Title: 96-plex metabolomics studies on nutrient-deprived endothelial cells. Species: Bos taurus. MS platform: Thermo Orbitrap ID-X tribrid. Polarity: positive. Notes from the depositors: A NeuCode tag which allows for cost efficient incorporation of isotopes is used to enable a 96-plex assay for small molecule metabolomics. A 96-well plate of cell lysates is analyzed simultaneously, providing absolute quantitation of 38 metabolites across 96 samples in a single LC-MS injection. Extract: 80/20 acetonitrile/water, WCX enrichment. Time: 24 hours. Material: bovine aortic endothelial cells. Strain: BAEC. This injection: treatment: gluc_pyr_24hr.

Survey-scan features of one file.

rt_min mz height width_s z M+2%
8.01 208.261 2.4e5 5 - -
8.01 211.235 2.1e5 11 1 36
8.01 209.197 1.2e5 6 - -
8.03 214.246 6.9e5 4 - -
8.03 210.245 5.7e5 10 - -
8.03 208.234 5.6e5 9 - -
8.03 217.237 2.8e5 16 - -
8.03 211.208 1.8e5 14 - -
8.03 207.231 1.8e5 7 - -
8.03 213.247 1.6e5 10 - -
8.03 210.228 1.2e5 6 - -
8.04 242.297 1.2e5 5 - -
8.04 247.310 1.1e5 6 - -
8.04 248.254 1.1e5 8 - -
8.04 244.228 9.9e4 6 - -
8.04 217.240 1.3e5 8 - -
8.06 251.270 3.3e5 15 - -
8.06 249.242 1.9e5 4 - -
8.06 251.279 1.7e5 16 - -
8.06 210.247 4.2e5 15 - -
8.06 212.122 1.8e5 8 - -
8.06 208.252 1.5e5 10 - -
8.06 207.212 1.1e5 6 - -
8.08 248.247 9.7e5 4 - -
8.08 244.290 6.2e5 9 - -
8.08 241.255 3.3e5 3 - -
8.08 245.150 2.9e5 11 - -
8.08 247.286 2.6e5 7 - -
8.08 248.287 1.5e5 7 - -
8.08 209.241 6.1e5 13 - -
8.08 207.231 1.7e5 4 - -
8.08 209.244 1.3e5 19 - -
8.09 248.257 3.6e5 18 - -
8.09 245.328 1.5e5 7 - -
8.09 246.290 1.2e5 7 - -
8.09 215.227 1.1e5 10 - -
8.11 247.244 8.7e5 8 - -
8.11 242.294 1.9e5 9 - -
8.11 207.212 1.4e5 5 - -
8.11 211.235 1.1e5 6 - -
8.13 241.294 1.5e5 10 - -
8.13 215.246 5.3e5 16 - -
8.15 245.295 8.2e5 12 - -
8.15 250.269 3.5e5 14 - -
8.15 210.228 1.5e5 8 - -
8.15 209.221 1.4e5 4 - -
8.15 214.138 1.1e5 18 - -
8.16 251.276 4.7e5 16 - -
8.16 244.290 3.0e5 9 - -
8.16 251.194 1.1e5 9 - -
8.16 251.255 1.0e5 10 - -
8.16 209.223 1.0e5 10 - -
8.18 243.255 2.4e5 5 - -
8.18 247.286 2.4e5 5 - -
8.18 207.212 1.9e5 5 - -
8.18 209.218 1.2e5 5 - -
8.21 241.236 1.5e5 6 - -
8.22 291.323 2.3e5 8 - -
8.22 296.349 2.0e5 11 - -
8.22 296.346 1.6e5 11 - -
8.22 296.285 1.3e5 13 - -
8.22 292.226 1.1e5 13 - -
8.23 247.242 7.4e5 9 - -
8.23 244.268 2.9e5 6 - -
8.23 245.258 2.6e5 6 - -
8.23 243.246 2.0e5 5 - -
8.23 217.151 8.4e5 6 - -
8.23 209.228 3.5e5 12 - -
8.23 210.225 1.1e5 8 - -
8.24 297.334 7.7e5 6 - -
8.24 292.327 3.7e5 17 - -
8.24 297.315 2.4e5 8 - -
8.24 298.362 1.9e5 23 - -
8.24 299.311 1.0e5 18 - -
8.26 244.277 4.1e5 8 - -
8.26 246.271 1.7e5 6 - -
8.26 246.280 1.6e5 13 - -
8.26 246.262 1.2e5 13 - -
8.26 249.257 9.7e4 11 - -
8.26 211.227 2.4e5 17 - -
8.26 213.202 2.1e5 5 - -
8.26 212.121 1.5e5 5 - -
8.26 208.220 1.4e5 6 - -
8.26 213.252 1.4e5 9 - -
8.27 294.340 6.2e5 27 - -
8.27 294.337 3.5e5 19 - -
8.27 294.334 1.8e5 14 - -
8.27 302.189 1.4e5 13 - -
8.27 302.250 1.2e5 15 - -
8.27 297.301 1.0e5 11 - -
8.29 243.255 6.2e5 9 - -
8.29 242.253 3.2e5 5 - -
8.29 242.245 3.2e5 8 - -
8.29 244.258 2.3e5 14 - -
8.29 241.237 2.3e5 9 - -
8.29 241.264 2.1e5 15 - -
8.29 242.267 2.0e5 14 - -
8.29 244.252 1.9e5 14 - -
8.29 242.264 1.6e5 14 - -
8.29 215.247 8.0e5 22 - -
